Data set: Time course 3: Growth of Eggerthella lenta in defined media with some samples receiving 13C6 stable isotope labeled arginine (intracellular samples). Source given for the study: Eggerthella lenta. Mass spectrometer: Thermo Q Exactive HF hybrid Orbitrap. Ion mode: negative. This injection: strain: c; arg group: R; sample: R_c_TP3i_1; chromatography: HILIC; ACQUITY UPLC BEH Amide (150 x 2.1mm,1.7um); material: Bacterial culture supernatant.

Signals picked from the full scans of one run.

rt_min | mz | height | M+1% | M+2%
7.58 | 208.9348 | 2.3e4 | - | -
7.58 | 104.9538 | 2.0e4 | - | -
7.58 | 303.9139 | 1.1e4 | - | -
7.60 | 115.9445 | 1.5e5 | - | -
7.60 | 184.9160 | 7.8e4 | - | -
7.60 | 326.9036 | 6.5e4 | - | -
7.60 | 218.9635 | 4.5e4 | - | -
7.60 | 197.9632 | 2.3e4 | - | -
7.60 | 238.9319 | 1.8e4 | - | -
7.60 | 264.9347 | 1.5e4 | - | -
7.60 | 91.0070 | 1.4e4 | - | -
7.60 | 443.8658 | 1.3e4 | - | -
7.61 | 172.9580 | 8.8e4 | - | -
7.61 | 119.0350 | 5.7e4 | - | -
7.61 | 112.9992 | 4.1e4 | - | -
7.61 | 115.9284 | 2.9e4 | - | -
7.61 | 252.9035 | 2.9e4 | - | -
7.61 | 371.9015 | 2.3e4 | - | -
7.61 | 306.9194 | 2.2e4 | - | -
7.61 | 132.0302 | 2.1e4 | - | -
7.61 | 400.9094 | 1.8e4 | - | -
7.61 | 265.9508 | 1.6e4 | - | -
7.61 | 82.9720 | 1.2e4 | - | -
7.61 | 439.8888 | 1.2e4 | - | -
7.62 | 100.9377 | 4.0e4 | - | -
7.62 | 248.0541 | 3.8e4 | - | -
7.62 | 316.0414 | 3.2e4 | - | -
7.62 | 320.8911 | 3.1e4 | - | -
7.62 | 95.9762 | 2.3e4 | - | -
7.62 | 332.9222 | 1.6e4 | - | -
7.62 | 278.0261 | 1.3e4 | - | -
7.62 | 322.9139 | 1.2e4 | - | -
7.63 | 130.0509 | 1.7e5 | - | -
7.63 | 133.0507 | 2.7e4 | - | -
7.63 | 452.0166 | 1.5e4 | - | -
7.63 | 181.9765 | 1.3e4 | - | -
7.63 | 442.8945 | 1.3e4 | - | -
7.65 | 115.9158 | 6.6e4 | - | -
7.65 | 143.0543 | 1.6e4 | - | -
7.65 | 91.0002 | 1.5e4 | - | -
7.67 | 724.8740 | 1.2e5 | 20 | -
7.67 | 792.8617 | 8.3e4 | - | -
7.67 | 144.8905 | 7.1e4 | - | -
7.67 | 144.9541 | 7.1e4 | - | -
7.67 | 188.0565 | 5.4e4 | - | -
7.67 | 690.8800 | 4.8e4 | - | -
7.67 | 129.0194 | 4.7e4 | - | -
7.67 | 860.8490 | 3.7e4 | - | -
7.67 | 758.8681 | 3.6e4 | - | -
7.67 | 172.0072 | 3.2e4 | - | -
7.67 | 622.8927 | 3.1e4 | - | -
7.67 | 144.9182 | 3.1e4 | - | -
7.67 | 826.8555 | 3.0e4 | - | -
7.67 | 703.8422 | 1.5e4 | - | -
7.69 | 113.0090 | 4.5e4 | - | -
7.70 | 215.9969 | 5.5e4 | - | -
7.70 | 112.9920 | 2.4e4 | - | -
7.70 | 112.9785 | 1.8e4 | - | -
7.71 | 115.8984 | 9.7e4 | - | -
7.71 | 112.9640 | 8.6e4 | - | -
7.72 | 129.9757 | 1.7e5 | - | -
7.72 | 181.0718 | 6.5e4 | - | -
7.72 | 114.0561 | 4.0e4 | - | -
7.72 | 112.9895 | 3.4e4 | - | -
7.72 | 410.8608 | 3.3e4 | - | -
7.72 | 530.8665 | 2.5e4 | - | -
7.72 | 114.0197 | 2.0e4 | - | -
7.72 | 289.9571 | 1.9e4 | - | -
7.72 | 374.9069 | 1.8e4 | - | -
7.72 | 478.8487 | 1.6e4 | - | -
7.72 | 401.9261 | 1.6e4 | - | -
7.72 | 388.8786 | 1.5e4 | - | -
7.72 | 536.8845 | 1.5e4 | - | -
7.72 | 196.0228 | 1.5e4 | - | -
7.72 | 510.8820 | 1.5e4 | - | -
7.72 | 546.8361 | 1.4e4 | - | -
7.72 | 287.9563 | 1.4e4 | - | -
7.72 | 184.0593 | 1.4e4 | - | -
7.72 | 187.0725 | 1.4e4 | - | -
7.72 | 158.0459 | 1.4e4 | - | -
7.72 | 598.8544 | 1.3e4 | - | -
7.72 | 531.9363 | 1.2e4 | - | -
7.72 | 236.9296 | 1.2e4 | - | -
7.72 | 468.8970 | 1.2e4 | - | -
7.74 | 174.9262 | 1.4e5 | 13 | -
7.74 | 171.9318 | 6.8e4 | - | -
7.74 | 198.9943 | 3.3e4 | - | -
7.74 | 112.9992 | 3.1e4 | - | -
7.74 | 333.9384 | 2.0e4 | - | -
7.74 | 130.9365 | 1.7e4 | - | -
7.74 | 179.0562 | 1.7e4 | - | -
7.74 | 265.9508 | 1.6e4 | - | -
7.74 | 147.9470 | 1.5e4 | - | -
7.74 | 225.0618 | 1.3e4 | - | -
7.75 | 394.8910 | 1.3e5 | 10 | 16
7.75 | 342.8732 | 2.6e4 | - | -
7.75 | 322.9142 | 1.5e4 | - | -
7.76 | 462.8789 | 3.8e4 | - | -
7.76 | 238.9320 | 1.7e4 | - | -
7.76 | 264.9346 | 1.1e4 | - | -
